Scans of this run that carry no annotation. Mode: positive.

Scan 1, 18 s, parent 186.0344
(75.9356 5)
(100.9672 7)
(109.0650 6)
(115.9542 12)
(116.9624 7)
(121.0077 8)
(132.9570 9)
(133.9642 7)
(139.0185 8)
(144.9574 5)
(162.9675 9)
(163.0184 100)
(181.0288 71)
(186.0347 7)

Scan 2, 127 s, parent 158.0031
(78.9973 20)
(97.0078 37)
(98.9754 7)
(101.0146 4)
(106.9921 80)
(110.9081 4)
(112.0753 4)
(113.0216 4)
(125.0027 100)
(130.0084 6)

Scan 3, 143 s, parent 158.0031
(59.0887 3)
(78.9974 17)
(97.0077 45)
(102.0915 4)
(106.9920 87)
(116.9862 4)
(125.0027 100)

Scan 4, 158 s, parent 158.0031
(78.9973 13)
(97.0079 40)
(106.9921 80)
(112.0759 3)
(113.0599 4)
(117.1306 3)
(125.0027 100)
(130.0080 5)
(148.0187 7)

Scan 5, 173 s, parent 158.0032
(50.0475 2)
(78.9973 13)
(88.1124 3)
(97.0078 38)
(98.9749 3)
(102.0919 5)
(106.9921 75)
(111.9008 3)
(125.0027 100)
(130.0084 5)
(148.0194 4)

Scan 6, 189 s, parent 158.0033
(78.9974 10)
(93.8771 3)
(97.0077 46)
(102.0916 5)
(106.9921 84)
(116.9865 3)
(125.0028 100)
(130.0079 6)
(138.8875 3)
(148.0186 4)

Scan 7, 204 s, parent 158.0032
(78.9972 15)
(97.0078 38)
(102.0917 4)
(106.9921 68)
(121.8586 3)
(125.0026 100)
(130.0080 6)
(148.0186 5)

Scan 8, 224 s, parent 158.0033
(78.9973 18)
(97.0077 41)
(106.9921 84)
(116.9858 3)
(120.0236 4)
(121.0893 3)
(125.0027 100)
(130.0081 6)

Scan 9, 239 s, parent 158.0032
(52.0618 4)
(60.0397 4)
(65.9233 3)
(78.9973 16)
(96.9627 3)
(97.0078 42)
(102.0914 6)
(106.9921 76)
(121.8614 4)
(125.0027 100)
(126.0541 4)
(130.0083 8)
(148.0188 4)

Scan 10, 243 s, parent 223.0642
(91.8939 25)
(111.0060 24)
(123.0803 50)
(223.0641 100)

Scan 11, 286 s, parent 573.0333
(124.9999 100)
(128.0270 6)
(169.0262 47)
(186.2409 5)
(189.1743 5)
(245.0354 10)
(247.0748 5)
(312.7193 17)

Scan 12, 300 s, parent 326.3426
(74.0604 13)
(86.0580 6)
(98.9843 6)
(150.0363 6)
(176.9181 8)
(271.7845 6)
(304.8784 7)
(312.6934 24)
(326.3428 100)

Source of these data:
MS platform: Q Exactive
Study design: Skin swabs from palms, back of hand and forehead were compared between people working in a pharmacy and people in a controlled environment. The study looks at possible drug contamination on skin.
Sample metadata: run type: blank
Project: Pharm vs Control Skin study
Keywords: Skin, Metabolomics, Drugs
Accession: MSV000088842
